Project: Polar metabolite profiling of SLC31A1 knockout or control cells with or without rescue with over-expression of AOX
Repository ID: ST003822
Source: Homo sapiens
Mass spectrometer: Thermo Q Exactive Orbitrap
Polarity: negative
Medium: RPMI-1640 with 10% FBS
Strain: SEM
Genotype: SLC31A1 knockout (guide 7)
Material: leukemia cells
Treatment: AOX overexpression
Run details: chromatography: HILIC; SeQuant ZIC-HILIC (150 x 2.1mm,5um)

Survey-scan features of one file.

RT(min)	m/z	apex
11.87	193.024	1.5e5
11.87	167.989	1.4e5
11.87	305.063	1.4e5
11.87	153.977	1.2e5
11.87	463.988	9.7e4
11.87	171.030	8.1e4
11.87	112.004	8.0e4
11.89	294.994	1.4e5
11.90	108.004	1.7e6
11.90	89.024	1.4e6
11.90	136.994	1.3e6
11.90	198.986	1.1e6
11.90	110.991	7.9e5
11.90	135.986	7.7e5
11.90	154.997	6.0e5
11.90	108.992	5.8e5
11.90	168.984	3.1e5
11.90	139.994	2.4e5
11.90	219.969	2.3e5
11.90	96.004	1.9e5
11.90	212.990	1.8e5
11.90	449.094	1.6e5
11.90	115.077	1.6e5
11.90	110.000	1.5e5
11.90	419.084	1.3e5
11.90	138.990	1.2e5
11.90	185.987	1.1e5
11.90	495.081	1.1e5
11.90	361.054	8.3e4
11.90	235.027	8.0e4
11.92	197.977	1.2e6
11.92	125.002	9.2e5
11.92	151.994	9.2e5
11.92	124.994	5.0e5
11.92	421.063	4.9e5
11.92	98.490	2.4e5
11.92	177.029	1.6e5
11.92	126.986	1.6e5
11.92	156.004	1.3e5
11.92	137.998	1.2e5
11.92	309.965	1.0e5
11.92	112.012	1.0e5
11.92	406.072	8.6e4
11.92	377.053	8.2e4
11.92	355.053	8.0e4
11.95	199.991	1.7e6
11.95	153.991	6.2e5
11.95	71.014	2.1e5
11.95	154.985	1.9e5
11.95	123.994	1.8e5
11.95	583.117	1.5e5
11.95	164.018	1.4e5
11.95	161.036	1.4e5
11.95	124.998	1.3e5
11.95	114.020	1.3e5
11.95	300.037	1.0e5
11.95	169.008	9.1e4
11.95	415.053	8.1e4
11.95	493.085	7.8e4
11.97	491.105	9.3e4
11.97	338.990	5.0e5
11.97	137.036	1.8e5
11.97	185.082	1.3e5
11.97	497.079	9.9e4
12.00	247.010	5.1e5
12.00	321.047	4.5e5
12.00	197.914	3.8e5
12.00	153.947	2.5e5
12.00	210.973	1.7e5
12.00	201.040	1.5e5
12.00	599.112	1.3e5
12.00	211.002	1.2e5
12.00	185.118	1.0e5
12.00	481.086	9.0e4
12.00	236.998	8.2e4
12.02	453.090	7.7e5
12.02	359.026	4.7e5
12.02	604.071	2.0e5
12.02	333.047	1.6e6
12.02	226.018	4.3e5
12.02	265.020	1.8e5
12.02	185.009	1.4e5
12.02	146.025	1.3e5
12.02	185.987	1.3e5
12.02	155.018	8.6e4
12.05	257.982	9.1e4
12.05	375.058	1.0e5
12.05	171.988	9.6e4
12.05	227.021	8.0e4
12.08	469.084	3.3e5
12.08	481.978	1.5e5
12.08	357.047	1.2e5
12.08	182.994	8.7e4
12.10	154.004	2.9e5
12.10	454.093	1.5e5
12.10	274.057	8.7e4
12.10	174.041	8.0e4
12.13	263.041	2.5e5
12.13	237.026	2.2e5
12.13	287.041	1.9e5
